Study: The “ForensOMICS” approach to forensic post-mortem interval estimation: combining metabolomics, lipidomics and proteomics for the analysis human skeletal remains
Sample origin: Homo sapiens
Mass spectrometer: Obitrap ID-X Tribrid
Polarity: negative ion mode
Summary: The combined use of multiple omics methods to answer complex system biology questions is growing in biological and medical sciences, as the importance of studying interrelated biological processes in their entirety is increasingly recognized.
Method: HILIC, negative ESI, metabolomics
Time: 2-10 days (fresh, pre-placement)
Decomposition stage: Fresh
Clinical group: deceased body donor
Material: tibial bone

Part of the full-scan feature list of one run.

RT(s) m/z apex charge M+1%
821 923.709 5.9e4 - -
831 1077.834 6.2e4 - -
831 832.563 4.5e4 - -
834 990.791 3.9e4 - -
838 945.644 4.2e4 - -
839 979.757 1.3e5 - -
840 1055.773 4.8e4 - -
840 1079.838 3.1e4 - -
841 780.822 3.0e4 - -
841 751.406 3.2e4 - -
842 1109.853 4.6e4 - -
849 1056.776 3.7e4 - -
850 981.759 3.3e4 - -
852 989.789 9.8e4 - -
859 1110.856 4.3e4 - -
859 1120.883 8.2e4 - -
862 1119.880 9.3e4 - -
862 726.384 6.1e4 - -
871 1121.884 4.9e4 - -
871 1111.855 3.8e4 - -
889 832.563 4.8e4 - -
